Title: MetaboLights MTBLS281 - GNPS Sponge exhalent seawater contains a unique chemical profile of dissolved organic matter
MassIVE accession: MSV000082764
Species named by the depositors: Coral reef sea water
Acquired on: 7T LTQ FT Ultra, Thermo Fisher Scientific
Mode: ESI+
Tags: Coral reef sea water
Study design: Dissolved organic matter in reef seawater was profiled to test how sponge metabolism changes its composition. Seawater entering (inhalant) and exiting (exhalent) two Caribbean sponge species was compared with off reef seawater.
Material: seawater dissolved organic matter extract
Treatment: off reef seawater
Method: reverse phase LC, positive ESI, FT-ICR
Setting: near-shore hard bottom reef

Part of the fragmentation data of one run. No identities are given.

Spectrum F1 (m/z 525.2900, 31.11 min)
507.1415 = 100
481.1839 = 69
508.1669 = 35
467.2308 = 31
463.1902 = 28
497.2366 = 26
440.2117 = 24
341.1489 = 19
415.3951 = 14
396.4514 = 13
506.2782 = 12
448.1508 = 12
465.2314 = 11
495.0836 = 11
498.4847 = 11
339.3456 = 10
479.0807 = 10
300.6855 = 10
387.4304 = 10
281.1844 = 9
439.2832 = 8
465.7560 = 8
371.2235 = 8
308.1625 = 8
168.0675 = 7
453.1049 = 7
389.0339 = 7
353.4156 = 6

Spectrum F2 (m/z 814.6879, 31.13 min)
757.5410 = 100
773.4096 = 35
756.9076 = 22
687.4578 = 22
774.9979 = 20
797.6416 = 17
453.3820 = 15
799.7941 = 13
698.9352 = 12
669.6584 = 11
651.3400 = 11
500.0633 = 11
638.7318 = 10
429.3050 = 10
381.3230 = 9
769.7686 = 9
366.1572 = 8
505.4375 = 7
753.4404 = 7
395.4255 = 7
734.3243 = 7
768.8082 = 7
787.2849 = 6
516.2485 = 6
569.2021 = 6
653.0347 = 6
779.0780 = 6
624.9725 = 6

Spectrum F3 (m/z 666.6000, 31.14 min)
648.8712 = 100
637.4044 = 66
417.1422 = 64
620.5338 = 49
611.0978 = 40
636.4915 = 39
638.7939 = 38
260.3163 = 34
578.4026 = 34
602.1437 = 33
630.2200 = 32
621.5525 = 31
474.0602 = 30
598.9682 = 30
607.4705 = 30
629.1953 = 27
648.1501 = 25
472.2339 = 23
519.2121 = 23
360.3640 = 22
468.1562 = 22
354.3824 = 22
440.2375 = 20
387.3866 = 20
564.3740 = 19
490.3898 = 19
530.1765 = 18
457.3088 = 17

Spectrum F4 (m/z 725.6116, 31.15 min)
430.8871 = 100
431.4692 = 25
473.3082 = 20
707.3067 = 19
679.2031 = 17
556.0560 = 15
616.8716 = 15
372.2987 = 13
315.3435 = 12
449.1114 = 9
417.4122 = 8
445.0831 = 8
426.3102 = 8
681.3334 = 8
403.1278 = 7
305.0002 = 7
667.3892 = 7
551.3108 = 7
411.2908 = 6
569.2593 = 6
513.9335 = 6
563.0026 = 6
275.2474 = 5
671.3102 = 5
615.2457 = 5
689.5197 = 5
651.5021 = 5
598.5916 = 5

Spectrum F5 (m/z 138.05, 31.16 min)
138.0507 = 100
110.0745 = 34
95.9058 = 24
96.8657 = 20
129.0203 = 9
120.9373 = 7
120.0513 = 5
55.9774 = 5
80.9520 = 1

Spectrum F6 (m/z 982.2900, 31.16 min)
963.7495 = 100
673.3397 = 64
281.2410 = 63
837.8242 = 52
879.2520 = 49
551.3049 = 45
323.0810 = 43
831.5927 = 40
343.1249 = 39
935.8120 = 35
777.9821 = 35
963.2480 = 34
430.5003 = 34
753.5574 = 32
325.0816 = 29
779.2053 = 29
494.4551 = 25
937.5817 = 24
519.0779 = 23
483.9628 = 23
899.7827 = 22
417.0706 = 20
669.2002 = 19
934.8399 = 19
870.4536 = 18
327.2354 = 17
502.9442 = 16
590.8316 = 15

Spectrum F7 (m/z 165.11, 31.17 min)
123.9725 = 100
147.9826 = 87
123.0775 = 32
83.0113 = 30
147.0639 = 21
136.9037 = 19
122.1102 = 11
96.0332 = 5
80.9067 = 4
138.1463 = 4
155.8603 = 4
106.1444 = 3

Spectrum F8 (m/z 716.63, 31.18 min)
380.0962 = 100
698.2278 = 85
596.4842 = 84
670.2444 = 73
456.2483 = 70
402.0286 = 64
343.9827 = 64
631.1369 = 60
658.4111 = 58
497.4990 = 56
324.0994 = 55
576.1750 = 51
629.2693 = 50
671.9862 = 50
633.4487 = 50
648.5680 = 49
618.9131 = 48
570.3112 = 43
609.6809 = 41
440.4750 = 39
586.3205 = 39
669.4922 = 38
627.4897 = 36
536.1404 = 35
656.3369 = 34
385.1371 = 34
384.3783 = 34
630.5638 = 33

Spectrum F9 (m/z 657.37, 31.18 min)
639.2809 = 100
505.4736 = 30
355.2038 = 30
369.0866 = 26
360.3147 = 25
363.0764 = 21
343.0318 = 21
252.1022 = 21
594.7574 = 21
628.6246 = 21
356.4105 = 20
437.4064 = 20
261.0884 = 20
614.6980 = 20
611.5298 = 19
638.4601 = 19
484.2342 = 18
599.4603 = 18
627.1464 = 17
597.7217 = 16
613.5286 = 16
480.7139 = 14
610.9305 = 14
614.1229 = 13
500.8356 = 13
589.6794 = 12
506.7397 = 11
503.2372 = 11

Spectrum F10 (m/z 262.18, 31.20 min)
244.0595 = 100
245.2101 = 17
234.0493 = 12
218.0959 = 12
220.0609 = 11
202.0173 = 10
216.1480 = 10
190.0620 = 10
204.1266 = 10
202.9632 = 9
217.1208 = 7
247.2172 = 7
187.8648 = 6
233.1190 = 6
219.1479 = 6
176.9950 = 5
232.1854 = 5
192.0725 = 4
221.1121 = 4
164.0629 = 4
230.1745 = 4
206.1233 = 3
148.0773 = 3

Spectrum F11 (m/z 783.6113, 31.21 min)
765.5587 = 100
739.0728 = 54
764.9665 = 30
457.3566 = 21
655.5826 = 21
651.2067 = 21
377.0547 = 21
364.6593 = 19
425.3426 = 18
647.5439 = 17
737.9277 = 17
747.7216 = 17
621.3387 = 16
721.4911 = 15
703.1602 = 15
766.3523 = 15
615.7212 = 14
603.7523 = 13
409.2791 = 13
486.2642 = 12
354.3425 = 12
653.3895 = 11
410.3705 = 11
739.7766 = 10
272.9186 = 10
714.9676 = 10
698.1160 = 10
431.3192 = 9

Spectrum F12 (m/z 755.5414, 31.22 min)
696.3484 = 100
737.1592 = 32
695.4976 = 24
710.9020 = 23
693.5065 = 21
711.4070 = 16
572.3783 = 16
385.3064 = 14
618.9166 = 14
305.1180 = 13
720.4869 = 12
483.0559 = 12
427.3464 = 12
410.0595 = 12
391.2652 = 11
697.3099 = 11
442.9933 = 10
539.4753 = 10
623.2237 = 9
599.2203 = 9
699.8668 = 9
393.4030 = 9
570.5797 = 9
325.9810 = 8
667.3431 = 8
612.6680 = 8
629.3363 = 8
461.4503 = 8

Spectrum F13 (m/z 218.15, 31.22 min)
199.9851 = 100
189.9695 = 45
201.0233 = 42
176.1421 = 36
175.1935 = 27
177.1791 = 25
203.1964 = 24
188.1105 = 21
158.0419 = 18
172.1395 = 13
158.9961 = 12
148.0249 = 11
178.0302 = 11
189.2202 = 11
173.1780 = 10
149.0634 = 9
150.1018 = 9
162.1980 = 9
136.1618 = 8
160.0681 = 8
201.9541 = 7
185.8713 = 7
145.9228 = 6
126.0116 = 6
216.2144 = 5
124.0035 = 5
133.9781 = 5
204.0260 = 5

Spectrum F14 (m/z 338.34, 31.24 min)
321.2848 = 100
320.1426 = 80
303.2953 = 63
278.9869 = 16
268.2101 = 15
310.2816 = 15
278.0721 = 13
292.1585 = 13
240.0579 = 12
296.1703 = 12
293.2159 = 12
323.1707 = 11
254.1872 = 11
280.1569 = 11
294.3058 = 10
282.1349 = 10
177.1401 = 10
226.0236 = 9
295.1479 = 8
149.0608 = 8
252.2541 = 8
163.0425 = 8
311.2321 = 7
135.1447 = 7
250.2039 = 7
198.2356 = 7
225.0787 = 7
212.0879 = 6

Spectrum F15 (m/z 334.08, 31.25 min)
316.1625 = 100
315.2255 = 59
274.1218 = 35
306.0826 = 28
317.2668 = 28
288.1160 = 26
290.2628 = 22
272.1131 = 19
262.0452 = 16
248.1337 = 14
275.0952 = 13
304.3170 = 13
276.2123 = 12
289.1246 = 12
176.1421 = 12
287.2097 = 11
249.1933 = 10
292.2901 = 10
298.3220 = 10
305.2278 = 10
245.1875 = 9
162.1685 = 9
280.2315 = 8
179.1795 = 8
299.1821 = 8
291.7815 = 7
174.9609 = 7
246.0078 = 7

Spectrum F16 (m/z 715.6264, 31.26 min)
657.2736 = 100
697.1785 = 99
686.7700 = 79
679.3362 = 45
697.9286 = 39
598.3325 = 35
679.9817 = 34
473.1719 = 32
399.0793 = 29
602.2880 = 29
672.4159 = 28
435.2723 = 24
569.5860 = 24
308.2397 = 23
504.4112 = 23
656.2656 = 22
595.4032 = 22
545.2460 = 21
588.4769 = 21
407.2003 = 19
352.3074 = 19
632.4113 = 19
275.1470 = 18
393.4283 = 18
344.1713 = 17
365.1492 = 17
361.1008 = 17
463.4169 = 16

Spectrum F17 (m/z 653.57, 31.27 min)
635.2328 = 100
636.2590 = 44
609.9148 = 32
595.3118 = 32
500.3994 = 32
618.0255 = 21
626.2090 = 20
387.0836 = 20
624.3765 = 18
533.2219 = 17
449.7220 = 16
551.2294 = 16
594.3622 = 15
623.2138 = 14
543.5951 = 14
203.0134 = 14
310.1346 = 14
638.5144 = 14
445.0807 = 14
275.2111 = 13
346.1450 = 13
570.2241 = 13
330.8344 = 13
476.4678 = 12
345.2577 = 12
617.1929 = 12
222.8168 = 11
308.1407 = 11

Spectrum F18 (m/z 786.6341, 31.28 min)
663.3050 = 100
684.1491 = 60
744.6145 = 57
768.2076 = 47
742.6513 = 45
670.3787 = 29
728.6223 = 24
719.4558 = 24
432.1769 = 21
304.1945 = 21
479.2366 = 20
490.3943 = 20
420.0701 = 19
560.3188 = 19
650.4540 = 19
491.1029 = 17
539.2195 = 16
743.7069 = 15
329.1230 = 14
385.2517 = 14
740.0958 = 13
769.9487 = 12
372.3087 = 11
439.1547 = 11
376.1778 = 11
498.0995 = 10
465.4736 = 10
514.5342 = 9

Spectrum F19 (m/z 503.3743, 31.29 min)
487.2372 = 100
485.1035 = 75
486.2416 = 62
443.2350 = 23
459.3398 = 19
445.0111 = 17
193.0949 = 17
468.2615 = 16
435.3428 = 14
460.1437 = 14
474.9961 = 14
416.2887 = 13
444.2434 = 11
441.3195 = 10
467.0298 = 10
476.5511 = 9
461.3877 = 9
411.3759 = 9
343.4103 = 9
431.3139 = 9
440.4321 = 8
420.2285 = 8
455.1432 = 8
446.4372 = 8
249.2303 = 8
209.2179 = 8
357.1908 = 7
424.1000 = 7

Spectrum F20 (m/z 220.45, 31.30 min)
203.0246 = 100
202.1330 = 93
204.1154 = 48
178.1050 = 38
192.0987 = 34
177.0811 = 31
161.9651 = 29
179.0620 = 25
176.0788 = 24
190.2112 = 17
162.9990 = 17
149.9516 = 17
205.0986 = 17
175.0655 = 16
161.1153 = 13
189.0938 = 13
148.0786 = 12
164.0405 = 11
135.9825 = 9
135.0412 = 8
160.1290 = 8
146.9709 = 7
180.2029 = 7
218.0044 = 7
152.1219 = 7
191.1283 = 7
166.1467 = 7
206.1307 = 7

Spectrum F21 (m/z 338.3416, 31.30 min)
322.2027 = 100
321.1831 = 53
304.2644 = 52
303.2430 = 17
294.0253 = 14
311.2040 = 13
280.0139 = 12
295.0397 = 10
297.1819 = 9
182.1293 = 7
312.1664 = 7
298.0595 = 7
279.1199 = 7
323.1399 = 6
283.2674 = 6
296.2337 = 5
267.1713 = 5
282.2417 = 5
241.1355 = 5
198.0728 = 5
199.1716 = 4
252.1900 = 4
164.0743 = 4
324.2940 = 4
281.1173 = 4
310.3394 = 4
150.0249 = 4
240.0004 = 4

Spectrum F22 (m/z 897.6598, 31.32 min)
851.1831 = 100
879.4742 = 54
573.0510 = 51
867.3668 = 47
693.3100 = 46
750.3196 = 42
837.6843 = 42
383.1495 = 39
590.7032 = 38
773.2064 = 37
833.3106 = 33
545.4280 = 32
533.3141 = 32
861.7516 = 31
640.4605 = 28
769.4431 = 25
468.0893 = 25
504.0335 = 24
396.9626 = 23

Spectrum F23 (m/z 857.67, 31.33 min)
815.6066 = 100
701.4275 = 69
725.4878 = 56
729.2489 = 52
463.2183 = 51
821.4838 = 48
789.0850 = 46
537.1799 = 38
547.4250 = 33
506.1545 = 31
335.2564 = 29
459.4130 = 28
374.9983 = 28
515.3160 = 28
839.1997 = 26
461.1065 = 24
840.3677 = 21
804.1547 = 20
495.2338 = 18
720.8613 = 18
502.2622 = 17
455.4252 = 17
560.6956 = 16
795.1152 = 15
312.0744 = 15
589.1956 = 14
305.3623 = 12
519.9518 = 12

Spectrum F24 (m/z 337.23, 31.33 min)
319.0793 = 100
320.2937 = 68
293.1555 = 27
292.0829 = 20
309.1078 = 16
278.1827 = 13
266.0308 = 13
296.1795 = 13
263.1997 = 11
282.0877 = 11
294.0923 = 11
291.2949 = 11
297.2394 = 10
295.1959 = 10
322.1323 = 10
207.1231 = 9
301.0664 = 9
265.0820 = 9
310.1089 = 8
321.3636 = 8
318.1017 = 8
331.9203 = 6
234.8539 = 6
208.1622 = 6
223.0805 = 6
272.1006 = 6
225.1301 = 6
281.1380 = 6

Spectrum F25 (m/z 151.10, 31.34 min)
108.8814 = 100
134.0983 = 44
133.0716 = 37
68.9241 = 35
123.0137 = 19
124.0645 = 14
110.9706 = 13
95.1264 = 8
106.9127 = 7
97.0389 = 4
56.0083 = 4
93.0491 = 3
108.0564 = 3

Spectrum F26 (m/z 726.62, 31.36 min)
432.1349 = 100
431.0862 = 42
709.2842 = 34
689.9344 = 34
327.3203 = 30
682.4358 = 26
708.5237 = 20
702.2877 = 20
446.2553 = 19
353.1727 = 17
577.8732 = 16
416.4320 = 16
658.1122 = 15
445.4401 = 15
388.3918 = 15
495.4831 = 14
444.2330 = 13
641.0169 = 13
544.6807 = 12
375.2543 = 11
711.3304 = 10
331.0932 = 10
246.9195 = 10
528.0364 = 9
462.2563 = 9
624.8654 = 9
392.3737 = 8
573.0278 = 8

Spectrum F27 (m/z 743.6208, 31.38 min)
661.3647 = 100
489.3917 = 65
433.2733 = 63
541.1586 = 57
685.3789 = 54
409.2290 = 53
725.3771 = 49
707.9038 = 47
431.3017 = 45
684.1864 = 44
707.2311 = 39
696.9894 = 37
498.4489 = 37
585.3104 = 37
639.3682 = 36
531.2914 = 36
391.3085 = 35
389.2799 = 35
441.2005 = 34
420.0363 = 30
436.4300 = 28
343.2160 = 28
353.1561 = 26
726.2594 = 24
726.9344 = 24
380.9445 = 23
603.4504 = 23
735.6882 = 23

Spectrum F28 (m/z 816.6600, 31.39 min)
758.5351 = 100
774.3172 = 17
797.9016 = 15
427.3605 = 13
798.7352 = 10
455.3988 = 10
450.0624 = 10
576.2570 = 9
800.0525 = 9
744.8338 = 8
776.9513 = 8
770.1481 = 7
365.1487 = 7
776.4476 = 7
772.5103 = 7
754.4727 = 6
726.6397 = 6
482.4745 = 6
580.2272 = 6
457.2363 = 6
522.2480 = 5
712.5921 = 5
767.9268 = 5
764.0037 = 5
343.3694 = 5
473.2039 = 5
483.2839 = 4
532.4079 = 4

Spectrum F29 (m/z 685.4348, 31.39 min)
639.3442 = 100
667.1507 = 79
617.2281 = 61
641.3642 = 59
539.1550 = 48
627.2538 = 46
642.5460 = 46
653.2377 = 39
568.7679 = 33
391.4319 = 29
649.7795 = 27
389.1623 = 27
586.2756 = 26
609.3887 = 25
612.2651 = 25
523.4497 = 24
667.7284 = 23
556.5692 = 22
601.3172 = 20
552.9995 = 20
515.2366 = 19
571.8187 = 18
621.7250 = 18
559.0540 = 17
403.0619 = 16
657.6171 = 16
481.4488 = 16
431.4808 = 15

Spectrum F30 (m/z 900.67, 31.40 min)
569.3616 = 100
837.0253 = 93
764.3349 = 90
438.5131 = 86
403.3937 = 82
472.2535 = 80
643.5999 = 69
772.8300 = 61
697.4919 = 60
856.5018 = 59
429.1557 = 50
473.5591 = 49
521.9067 = 49
754.1692 = 47
518.3813 = 46
607.0192 = 44
421.0699 = 40
493.5531 = 39
498.3434 = 36
515.9919 = 35
673.1422 = 33
832.4844 = 32
810.2342 = 31
618.5875 = 30
722.2809 = 29
645.4593 = 29
486.1182 = 28
416.2829 = 27

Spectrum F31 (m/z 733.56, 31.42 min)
715.3602 = 100
452.0936 = 54
433.4184 = 53
621.1583 = 53
686.8734 = 50
701.4041 = 47
438.3410 = 44
548.0558 = 38
601.3473 = 38
477.4097 = 38
460.9622 = 37
699.3204 = 36
589.9640 = 35
665.6705 = 33
647.3270 = 32
377.3387 = 31
287.1832 = 31
524.1731 = 30
516.0029 = 30
505.0938 = 28
523.4519 = 28
379.3304 = 26
674.3138 = 26
529.1902 = 25
512.2831 = 24
487.9103 = 23
617.5026 = 22
419.3435 = 20

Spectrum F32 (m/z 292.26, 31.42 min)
219.1510 = 100
274.1613 = 25
275.2516 = 12
264.1126 = 9
247.0815 = 9
232.0715 = 6
248.2151 = 6
234.2336 = 5
246.2285 = 5
249.1915 = 4
265.2432 = 4
250.1829 = 4
233.1707 = 4
251.1254 = 3
220.0479 = 3
236.0134 = 3

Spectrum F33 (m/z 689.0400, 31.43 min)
670.3460 = 100
669.6286 = 78
671.4821 = 39
658.2603 = 38
226.1160 = 35
372.0624 = 33
407.2454 = 32
537.2284 = 31
477.1532 = 29
496.2708 = 29
369.2008 = 28
536.0330 = 26
414.4936 = 24
551.5991 = 23
560.4420 = 23
572.5593 = 23
512.3132 = 22
468.4951 = 22
672.1021 = 21
619.4835 = 21
521.0203 = 21
594.5492 = 20
500.6888 = 19
463.0568 = 19
281.3365 = 19
573.4130 = 19
355.3653 = 18
423.1173 = 17

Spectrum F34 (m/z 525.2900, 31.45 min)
507.3472 = 100
481.4703 = 80
508.2342 = 64
479.1380 = 48
480.7867 = 44
352.3934 = 37
482.4030 = 36
464.4857 = 30
385.2141 = 25
506.8387 = 25
465.1387 = 22
273.1034 = 22
297.0704 = 21
453.2221 = 20
506.2806 = 20
397.2423 = 19
375.2500 = 18
462.2747 = 17
282.3075 = 17
426.3154 = 17
495.2642 = 17
352.9937 = 16
466.0524 = 15
372.2467 = 15
271.9646 = 15
489.1085 = 15
433.7762 = 14
368.1191 = 14

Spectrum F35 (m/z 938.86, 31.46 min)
938.8556 = 100
428.2658 = 4
822.4349 = 4
518.3192 = 4
895.5829 = 3
589.4888 = 3
649.9571 = 3
848.1168 = 3
417.0782 = 3
563.3925 = 3
870.2462 = 2
639.7928 = 2
812.2510 = 2
912.2342 = 2
532.0830 = 2
669.1934 = 2
373.2477 = 2
409.0353 = 2
581.5875 = 2
379.0522 = 2
431.2747 = 2
787.5356 = 1
537.1184 = 1
582.2792 = 1
509.9432 = 1
588.9451 = 1
418.1370 = 1

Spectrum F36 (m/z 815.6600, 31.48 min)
757.3904 = 100
775.5118 = 33
655.6137 = 28
773.7668 = 25
797.3654 = 24
509.2314 = 22
453.2482 = 20
294.2304 = 20
437.2947 = 19
413.0485 = 18
725.1498 = 16
507.2581 = 16
769.4478 = 15
643.0877 = 13
770.5538 = 13
567.2518 = 12
589.6725 = 12
382.9288 = 10
505.0566 = 10
707.3889 = 10
470.2484 = 10
668.3276 = 10
634.2268 = 9
493.3205 = 9
773.1622 = 8
613.5660 = 8
452.1725 = 8
424.3685 = 8

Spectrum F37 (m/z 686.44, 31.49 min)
668.5106 = 100
658.6235 = 68
362.2752 = 52
669.4349 = 47
626.9209 = 41
411.2721 = 30
639.5040 = 30
628.5178 = 30
432.8039 = 29
640.6400 = 28
618.4508 = 25
643.7095 = 24
371.2176 = 24
273.3340 = 23
667.6873 = 20
625.4631 = 19
650.4732 = 19
540.4993 = 19
485.3469 = 18
655.2297 = 15
206.1155 = 15
326.9777 = 14
627.7385 = 14
642.4575 = 14
367.2416 = 13
551.2797 = 13
500.2553 = 13
406.4708 = 11

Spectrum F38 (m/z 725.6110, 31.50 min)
431.0764 = 100
682.9578 = 22
445.2797 = 18
579.3147 = 15
473.2213 = 13
679.3049 = 12
707.5897 = 11
305.1105 = 11
405.0932 = 9
683.5441 = 9
607.3445 = 9
640.4624 = 8
689.4857 = 7
551.3491 = 7
473.7459 = 7
667.2337 = 6
388.4622 = 6
370.4165 = 6
486.0935 = 5
375.3779 = 5
497.3268 = 5
693.3674 = 5
488.9894 = 5
637.2828 = 5
384.0201 = 5
475.8699 = 5
708.1561 = 5
261.0036 = 5

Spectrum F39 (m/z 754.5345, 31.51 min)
695.4191 = 100
571.3120 = 19
736.0829 = 6
708.1259 = 6
416.0979 = 6
699.3480 = 6
686.7156 = 5
447.8017 = 5
461.0023 = 4
439.3900 = 4
682.1697 = 4
719.1336 = 4
571.8926 = 4
482.2033 = 4
466.4023 = 4
594.5148 = 4
737.7296 = 4
635.6868 = 3
638.2576 = 3
569.0624 = 3
685.8725 = 3

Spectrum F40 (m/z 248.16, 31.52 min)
230.0084 = 100
220.1837 = 27
231.0523 = 25
202.2046 = 19
206.0430 = 18
204.1414 = 18
188.2291 = 17
148.0345 = 15
205.2104 = 13
177.1259 = 11
192.1637 = 10
203.2427 = 10
190.0267 = 9
233.2642 = 9
174.0768 = 8
176.2057 = 8
161.9888 = 7
186.0802 = 7
160.1635 = 6
207.1157 = 6
189.2212 = 6
221.0249 = 6
228.1401 = 5
178.1111 = 5
200.9685 = 5
165.0742 = 5
148.8157 = 5
175.0133 = 5

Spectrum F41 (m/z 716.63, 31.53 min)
672.2284 = 100
697.9829 = 90
442.2163 = 61
380.8449 = 58
698.6557 = 49
516.2142 = 47
699.4681 = 41
432.1748 = 37
671.4108 = 37
411.9103 = 36
657.2971 = 35
653.3150 = 34
417.1421 = 34
675.3391 = 34
631.1173 = 34
359.3169 = 33
637.7368 = 31
547.0008 = 30
471.1730 = 29
647.7274 = 28
581.2800 = 28
268.3008 = 27
607.1350 = 26
656.3333 = 23
648.5590 = 23
598.6890 = 22
632.4176 = 22
580.5378 = 22

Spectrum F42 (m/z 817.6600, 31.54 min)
759.5947 = 100
799.3934 = 74
770.7809 = 54
627.4432 = 53
775.1898 = 50
781.5308 = 42
365.3347 = 37
789.4092 = 36
447.5307 = 34
423.4583 = 33
382.3918 = 31
684.9853 = 31
370.2979 = 31
417.4226 = 29
757.9750 = 28
372.0708 = 27
736.6734 = 27
593.9457 = 26
418.1750 = 26
440.0600 = 26
379.4483 = 25
528.1619 = 25
754.9251 = 25
801.9462 = 24
411.0645 = 23
495.4502 = 23
437.4243 = 23
737.8214 = 23

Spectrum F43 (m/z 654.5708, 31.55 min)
626.2328 = 100
636.1802 = 61
636.6887 = 49
637.4752 = 49
646.5462 = 29
618.5438 = 29
499.5466 = 22
305.0359 = 19
551.0767 = 19
627.4670 = 19
607.9592 = 18
496.1222 = 17
609.3099 = 17
594.0568 = 16
580.3304 = 14
219.0913 = 14
596.6457 = 14
383.3189 = 13
342.9035 = 13
608.6292 = 13
507.9683 = 13
458.4826 = 13
484.3874 = 12
526.2734 = 12
229.2399 = 12
480.2997 = 11
243.1193 = 11
587.3450 = 11

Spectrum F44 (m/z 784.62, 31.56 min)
740.1584 = 100
364.1799 = 52
722.0276 = 43
552.3005 = 34
442.0459 = 31
766.6407 = 28
292.2949 = 23
716.3856 = 23
590.5710 = 22
378.1528 = 22
668.2776 = 21
666.5546 = 20
481.2373 = 20
485.0676 = 20
731.4612 = 18
753.4241 = 18
432.8303 = 18
427.2175 = 17
675.0017 = 17
767.5742 = 17
323.9273 = 16
494.1822 = 15
696.3374 = 14
465.3724 = 12
357.1180 = 12
699.0084 = 11
341.0359 = 11
704.9531 = 10

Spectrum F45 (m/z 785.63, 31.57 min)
743.3576 = 100
625.8334 = 65
716.9452 = 44
767.3182 = 43
649.1797 = 38
753.9086 = 38
723.1711 = 37
329.3727 = 37
670.3337 = 34
683.5003 = 32
749.3562 = 31
727.9583 = 30
518.9772 = 30
726.5560 = 30
435.1547 = 28
766.3843 = 26
682.7567 = 25
297.1027 = 25
723.6737 = 24
405.3895 = 23
727.4291 = 21
541.2625 = 21
738.6398 = 21
425.1160 = 20
656.7348 = 20
739.4031 = 20
626.3893 = 19
410.1570 = 18

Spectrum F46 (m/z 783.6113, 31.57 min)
765.3355 = 100
711.5251 = 42
722.9454 = 26
739.4028 = 22
413.0529 = 21
637.5646 = 21
622.4770 = 20
649.6064 = 20
427.4861 = 20
391.3299 = 20
488.2557 = 20
461.1630 = 18
740.3524 = 17
715.0590 = 17
422.2487 = 17
724.4199 = 16
744.9274 = 15
415.1703 = 14
619.3535 = 13
259.2319 = 13
668.8218 = 13
443.1361 = 13
666.7435 = 13
583.9871 = 12
725.5884 = 12
377.3251 = 12
671.3685 = 11
398.4034 = 11

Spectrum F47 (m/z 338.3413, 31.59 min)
321.1911 = 100
303.2441 = 64
320.1645 = 27
219.1400 = 7
149.0803 = 7
177.1610 = 6
310.1823 = 6
240.1877 = 6
295.2054 = 6
282.1635 = 5
292.0128 = 5
226.1558 = 5
296.2281 = 5
197.9627 = 4
297.2539 = 4
278.2489 = 4
279.2337 = 4
254.0865 = 4
294.1427 = 4
156.1519 = 4
268.2642 = 4
162.9932 = 4
124.9096 = 4
108.9280 = 4
267.1058 = 4
212.1540 = 4
170.2003 = 3
205.0934 = 3

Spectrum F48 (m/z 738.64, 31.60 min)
720.4294 = 100
693.4184 = 94
721.4839 = 86
593.2778 = 83
635.1293 = 79
469.0807 = 77
679.3474 = 64
703.0425 = 63
350.3230 = 58
677.2927 = 56
375.2369 = 52
595.3022 = 51
328.1825 = 40
438.3336 = 40
640.5751 = 38
649.3810 = 35
578.0732 = 35
360.8825 = 34
573.6488 = 33
534.3327 = 32
522.4457 = 32
408.0766 = 32
706.5773 = 29
682.2007 = 28
340.2818 = 28
694.5065 = 27
449.9163 = 27
621.0601 = 26

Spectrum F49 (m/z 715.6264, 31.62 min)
669.1820 = 100
679.8920 = 76
595.3238 = 66
671.4984 = 60
672.5133 = 50
688.1755 = 46
697.3822 = 45
511.2014 = 45
359.2004 = 39
398.3359 = 37
420.2855 = 35
492.2284 = 33
549.3305 = 32
541.5916 = 32
587.4052 = 31
531.4108 = 29
698.2640 = 27
579.1965 = 27
555.4277 = 27
656.8998 = 27
378.4140 = 24
518.1745 = 23
546.2202 = 23
687.4019 = 22
529.5109 = 22
632.2365 = 22
667.3971 = 22
323.0339 = 21

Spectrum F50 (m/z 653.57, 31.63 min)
516.9095 = 100
635.1842 = 99
609.3576 = 95
608.4662 = 57
383.2439 = 53
636.3270 = 42
591.3773 = 39
585.1740 = 38
509.4227 = 35
447.9013 = 35
521.8428 = 33
341.1097 = 32
625.4358 = 31
456.0685 = 30
426.2409 = 29
453.2292 = 29
573.0839 = 25
329.8803 = 24
567.3925 = 24
471.4018 = 23
606.3588 = 23
312.3630 = 23
449.5477 = 23
586.1987 = 21
416.2241 = 19
342.2529 = 19
493.4947 = 19
468.7596 = 19

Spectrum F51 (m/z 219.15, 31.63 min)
203.1601 = 100
201.1333 = 21
202.0903 = 14
177.1021 = 11
177.9727 = 10
161.0622 = 10
176.0260 = 9
191.1670 = 8
175.0437 = 6
174.1808 = 5
187.1059 = 5
204.1243 = 5
160.1699 = 3
